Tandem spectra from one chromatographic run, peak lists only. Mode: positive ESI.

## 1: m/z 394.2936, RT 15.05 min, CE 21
Product m/z	int
103.9637	31
130.0762	26
150.0269	33
209.1170	100
256.1175	29
390.1450	28
394.2986	41

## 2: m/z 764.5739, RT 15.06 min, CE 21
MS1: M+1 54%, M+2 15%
Product m/z	int
102.1276	100
764.5738	35

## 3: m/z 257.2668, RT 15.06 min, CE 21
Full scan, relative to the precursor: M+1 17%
Product m/z	int
54.0018	1
111.9060	1
174.7984	1
187.1139	1
195.0126	2
196.0050	2
211.9973	1
257.2669	100

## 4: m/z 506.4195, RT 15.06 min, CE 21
Product m/z	int
75.8432	95
83.5460	88
85.2597	84
103.4411	100
110.1175	81
118.2152	84
263.4341	81
327.4987	81
333.3184	79

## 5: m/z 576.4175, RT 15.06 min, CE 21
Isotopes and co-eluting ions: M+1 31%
Product m/z	int
88.1122	100
102.1278	78
325.7861	16
576.4156	39

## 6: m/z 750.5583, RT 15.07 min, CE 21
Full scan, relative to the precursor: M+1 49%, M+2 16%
Product m/z	int
88.1120	100
750.5583	59

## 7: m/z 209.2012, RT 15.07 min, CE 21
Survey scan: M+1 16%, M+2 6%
Product m/z	int
149.0233	4
167.0339	1
209.2011	100

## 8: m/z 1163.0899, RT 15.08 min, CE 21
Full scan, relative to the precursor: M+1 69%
Product m/z	int
623.5603	7
861.7893	100
862.7927	10
889.8216	87
890.8240	8
1163.0879	72

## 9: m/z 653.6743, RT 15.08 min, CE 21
Product m/z	int
88.1120	100
155.8675	20
359.0876	18
443.0362	17
516.1046	17
568.8394	20
653.6762	44

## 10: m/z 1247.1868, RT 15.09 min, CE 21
Product m/z	int
135.0610	92
159.9428	87
269.4518	95
654.2161	100

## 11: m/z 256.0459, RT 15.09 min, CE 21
Product m/z	int
125.1071	8
194.0092	56
256.0460	100

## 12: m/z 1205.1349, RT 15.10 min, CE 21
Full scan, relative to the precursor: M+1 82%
Product m/z	int
422.3535	6
497.4033	7
602.5900	6
641.4207	6
868.1744	6
1041.5988	7
1186.5175	8
1205.1354	100

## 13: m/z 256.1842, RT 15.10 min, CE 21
Product m/z	int
88.0757	1
125.1073	1
194.0092	5
256.1841	100

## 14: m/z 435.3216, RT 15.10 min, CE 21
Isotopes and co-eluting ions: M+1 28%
Product m/z	int
57.9951	35
58.9348	28
61.9152	27
70.9633	29
83.1050	26
141.0138	25
243.1631	27
435.3261	100

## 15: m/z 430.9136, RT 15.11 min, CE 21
Product m/z	int
60.0809	9
64.9775	11
158.9641	100
430.9159	15

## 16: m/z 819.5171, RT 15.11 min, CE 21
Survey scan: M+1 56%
Product m/z	int
157.1709	95
197.1853	100
277.7849	99
281.8821	98
424.4361	100
447.1064	94
468.8476	97
493.1494	99

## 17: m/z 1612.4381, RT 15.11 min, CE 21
Product m/z	int
221.0841	28
225.0428	15
225.2120	6
239.0947	9
273.0664	6
281.0503	13
299.0618	26
311.7013	8
355.0704	38
356.0698	15
357.0672	7
357.0964	7
359.0276	10
359.1601	7
429.0888	21
580.6042	6
873.1258	6
958.3099	8
964.6990	9
1028.2001	7
1603.9323	9
1612.4354	100

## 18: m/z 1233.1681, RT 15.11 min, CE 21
Product m/z	int
152.8803	16
195.2233	14
215.2347	14
221.0220	14
580.3720	18
599.4536	15
966.6779	17
1210.0529	19
1233.1731	100

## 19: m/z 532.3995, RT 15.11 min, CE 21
Product m/z	int
100.0807	21
130.1472	25
142.1227	100
236.9755	21
387.3531	24

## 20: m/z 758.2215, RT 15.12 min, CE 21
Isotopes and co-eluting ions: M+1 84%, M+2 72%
Product m/z	int
114.0928	25
114.8797	24
149.0448	58
184.0734	100
221.0837	55
225.0432	31
239.0951	30
281.0516	72
282.0515	31
299.0616	98
300.0626	58
328.1968	23
355.0680	32
356.0718	28
359.0286	78
360.0287	43
415.0364	36
416.0365	33
429.0912	33
430.0908	35
479.7170	30
504.1066	47

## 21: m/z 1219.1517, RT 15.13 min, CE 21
Product m/z	int
157.8643	26
352.8643	24
414.3599	22
567.2781	28
700.7554	28
1051.6501	27
1089.2440	29
1219.1503	100

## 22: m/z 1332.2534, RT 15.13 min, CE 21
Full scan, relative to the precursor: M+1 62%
Product m/z	int
149.1324	7
159.1167	3
161.1325	4
163.1481	5
189.1633	4
255.8958	3
423.3839	4
483.4106	4
563.8491	3
658.9301	3
770.1718	3
826.9883	4
1315.2234	5
1332.2545	100

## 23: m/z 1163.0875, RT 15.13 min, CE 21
Product m/z	int
303.0495	25
630.7341	24
862.7933	48
863.7962	86
880.8419	26
890.8228	71
891.8274	100
934.6720	23

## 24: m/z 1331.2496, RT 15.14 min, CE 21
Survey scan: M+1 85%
Product m/z	int
149.1325	8
161.1323	5
163.1484	5
189.1630	4
203.1795	3
217.1946	4
322.3929	3
693.6652	3
786.3653	4
906.8658	3
1262.9117	4
1331.2493	100

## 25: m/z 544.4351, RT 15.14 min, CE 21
Product m/z	int
103.0705	52
103.9604	62
148.1573	61
158.9639	100
173.0959	57
304.8808	60
405.8577	58

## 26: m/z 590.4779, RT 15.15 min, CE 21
Product m/z	int
83.8878	11
86.8724	14
102.1277	100
141.8763	12
375.6732	14
419.0098	14
549.2073	14

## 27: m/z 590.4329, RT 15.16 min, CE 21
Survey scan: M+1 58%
Product m/z	int
78.0279	11
102.1277	100
124.8278	13
280.9766	12
283.3489	13
413.1215	11
423.0072	13
444.3445	11
452.9955	13
474.0198	11
541.6802	13
590.4301	24

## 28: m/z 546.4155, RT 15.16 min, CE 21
Product m/z	int
61.0716	31
156.1384	100
186.2375	37
229.0806	41
310.0569	30
332.7863	39
346.2623	32
502.2137	30

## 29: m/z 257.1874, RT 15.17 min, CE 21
Product m/z	int
139.0530	1
194.0100	1
195.0124	3
196.0059	2
203.0854	5
257.1876	100

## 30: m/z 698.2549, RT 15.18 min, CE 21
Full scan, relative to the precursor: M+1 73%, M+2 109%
Product m/z	int
74.9805	26
221.0845	46
225.0426	44
295.1032	33
299.2705	25
369.1215	43
470.3893	28
541.8851	25
614.0619	29
698.2543	100

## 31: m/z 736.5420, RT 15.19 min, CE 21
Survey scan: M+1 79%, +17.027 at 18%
Product m/z	int
354.2611	3
495.2655	3
551.3286	7
607.3895	12
663.4530	13
736.5428	100

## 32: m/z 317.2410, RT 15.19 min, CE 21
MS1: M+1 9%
Product m/z	int
59.9943	11
102.1278	100
147.9483	14
173.9527	11
224.1824	12

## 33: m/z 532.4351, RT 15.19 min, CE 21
Product m/z	int
122.9954	27
128.8563	27
142.1226	100
219.1505	24

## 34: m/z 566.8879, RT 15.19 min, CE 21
Product m/z	int
101.9093	31
158.9641	94
174.8634	28
262.7575	27
281.2951	37
282.2788	68
282.2978	35
295.1115	32
299.3055	46
300.3093	48
309.3278	43
310.3099	75
311.3140	100
327.3373	34
328.3404	76
373.4599	29
400.9996	36
430.9139	57

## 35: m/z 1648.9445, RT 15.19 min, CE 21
Product m/z	int
239.0954	10
281.0514	15
295.1040	7
299.0615	11
303.2728	6
313.0021	5
341.0176	8
355.0693	37
356.0709	9
357.0674	10
359.0284	8
404.4942	5
415.0338	7
429.0886	12
430.0891	6
526.1298	5
603.6688	6
624.9879	6
807.5361	5
921.6833	5
1640.4409	12
1648.9456	100

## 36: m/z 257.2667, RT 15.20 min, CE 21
Product m/z	int
71.1017	1
132.0170	1
195.0121	1
196.0055	2
203.0850	5
257.2669	100

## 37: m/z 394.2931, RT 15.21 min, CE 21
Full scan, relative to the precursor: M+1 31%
Product m/z	int
107.9620	45
149.0233	78
150.0265	70
194.9909	41
209.1175	100
226.0526	47
266.8809	47
341.9988	47
394.2983	67

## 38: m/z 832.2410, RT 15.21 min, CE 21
Product m/z	int
149.0453	7
179.8416	6
239.0950	10
263.1161	6
281.0518	7
292.2989	7
299.0620	19
355.0700	44
356.0691	9
359.0276	8
370.2764	7
415.0357	9
429.0910	8
535.9534	6
654.8981	6
657.6216	6
768.0336	6
832.2375	100

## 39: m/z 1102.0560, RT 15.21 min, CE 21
Product m/z	int
332.9120	10
605.5519	12
801.7730	16
802.7760	34
828.7910	16
1102.0564	100

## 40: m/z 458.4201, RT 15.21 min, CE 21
Product m/z	int
61.3198	66
82.5192	69
88.1123	100
91.6575	65
138.5700	60
171.3755	62
177.1219	65
192.5043	74
196.0565	74
247.5800	74

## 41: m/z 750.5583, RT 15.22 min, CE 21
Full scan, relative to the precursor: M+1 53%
Product m/z	int
88.1120	100
750.5581	57

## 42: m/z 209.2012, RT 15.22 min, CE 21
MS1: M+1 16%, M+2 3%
Product m/z	int
149.0233	4
167.0338	1
209.2011	100

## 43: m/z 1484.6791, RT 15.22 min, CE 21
Product m/z	int
184.0202	81
364.1649	76
368.2349	90
460.2923	85
676.7052	87
707.6792	96
957.0609	79
958.9771	100

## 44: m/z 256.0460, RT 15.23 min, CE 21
Product m/z	int
125.1075	11
194.0092	63
256.0459	100

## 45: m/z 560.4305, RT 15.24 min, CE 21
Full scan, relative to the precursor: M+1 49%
Product m/z	int
64.9775	40
142.9284	40
150.0179	37
170.1541	100
312.2447	37
425.7974	43

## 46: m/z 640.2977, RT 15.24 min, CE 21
Product m/z	int
85.9622	16
102.1276	100
142.0715	14
176.7999	15
261.2412	19
287.9817	19
356.1267	16

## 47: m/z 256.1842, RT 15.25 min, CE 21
Product m/z	int
125.1072	1
174.1059	1
194.0092	5
256.1840	100

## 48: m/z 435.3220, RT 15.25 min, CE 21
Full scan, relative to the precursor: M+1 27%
Product m/z	int
57.0842	33
62.0261	30
112.1107	30
150.0493	33
239.1877	28
271.1761	31
280.2358	32
326.8637	29
435.3240	100

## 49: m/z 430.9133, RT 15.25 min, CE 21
Product m/z	int
60.0809	9
64.9774	9
98.9841	5
158.9640	100
430.9137	22

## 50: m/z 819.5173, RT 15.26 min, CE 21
Product m/z	int
156.1749	100
179.0381	67
324.3945	69
410.2039	68
510.2565	70
735.6302	81

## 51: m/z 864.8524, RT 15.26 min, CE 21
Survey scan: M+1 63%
Product m/z	int
92.9267	7
133.0863	9
189.1648	8
236.0761	8
369.3517	100
393.6816	7
522.9691	7
622.4036	8
756.7909	8
864.8606	13

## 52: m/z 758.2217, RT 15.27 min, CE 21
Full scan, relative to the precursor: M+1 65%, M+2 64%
Product m/z	int
90.9543	2
96.8859	2
136.0026	2
149.0453	8
184.0731	5
221.0845	4
225.0428	5
239.0948	3
281.0509	13
299.0614	25
341.0184	7
355.0703	12
359.0295	12
415.0360	15
429.0883	10
432.0359	2
503.1064	8
713.2042	2
758.2213	100

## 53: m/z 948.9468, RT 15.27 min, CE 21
Product m/z	int
102.1276	100
175.4342	13
556.0305	12
595.8313	15

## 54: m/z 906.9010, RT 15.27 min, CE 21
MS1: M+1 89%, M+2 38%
Product m/z	int
144.1309	29
167.0558	31
257.0153	28
355.0706	100
429.0887	63
604.8926	30
689.2466	32
898.7236	58

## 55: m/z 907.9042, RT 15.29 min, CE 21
Product m/z	int
106.0132	72
118.9701	90
140.8879	91
355.0724	100
683.5089	79
865.5425	76

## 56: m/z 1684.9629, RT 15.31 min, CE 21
Product m/z	int
251.4856	23
281.0506	38
300.0623	25
355.0687	49
392.1057	23
664.1480	28
1191.0868	23
1656.7960	25
1684.9602	100

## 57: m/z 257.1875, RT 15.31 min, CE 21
Product m/z	int
94.0014	1
153.0754	1
195.0125	4
196.0054	2
257.1876	100

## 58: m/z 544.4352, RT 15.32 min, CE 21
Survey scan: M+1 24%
Product m/z	int
64.9775	45
72.9286	45
102.1278	45
115.9225	42
118.0981	35
158.9640	57
190.0957	39
224.0204	49
227.0831	100
228.1644	39
389.0704	35
446.6588	37
451.3978	38

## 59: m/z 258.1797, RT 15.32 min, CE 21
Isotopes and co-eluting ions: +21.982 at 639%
Product m/z	int
54.9589	4
57.0004	3
70.9626	5
86.1077	4
97.9178	5
99.9253	4
192.1432	4
196.0050	9
226.2170	4
258.1793	100

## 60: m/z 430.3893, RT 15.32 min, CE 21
Product m/z	int
60.0809	14
64.9774	9
98.9845	5
158.9640	100
311.2928	5
361.0221	4
430.3889	10

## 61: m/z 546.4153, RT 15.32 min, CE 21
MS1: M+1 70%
Product m/z	int
60.9162	70
80.9480	60
91.0180	68
156.1384	100
215.1967	62
324.1517	52
345.8774	63
384.9865	75
428.7252	58

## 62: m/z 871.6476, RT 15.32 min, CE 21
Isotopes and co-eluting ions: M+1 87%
Product m/z	int
103.4141	14
109.8461	11
115.4395	15
209.2012	100

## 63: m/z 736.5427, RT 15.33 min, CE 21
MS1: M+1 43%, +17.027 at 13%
Product m/z	int
85.1073	3
120.8950	4
251.9013	3
393.3825	3
495.2653	5
551.3277	10
607.3908	12
616.7339	3
663.4542	12
734.4489	3
736.5426	100

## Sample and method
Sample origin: Homo sapiens; human cytomegalovirus
MS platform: Thermo Orbitrap Exploris 240
This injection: strain: primary human foreskin fibroblasts (HFF); time: 72 hours post infection; treatment: HCMV infection with phosphonoacetic acid; dose: 100 ug/mL; material: cultured primary fibroblast cells; method: positive mode, reversed phase C18
Dataset: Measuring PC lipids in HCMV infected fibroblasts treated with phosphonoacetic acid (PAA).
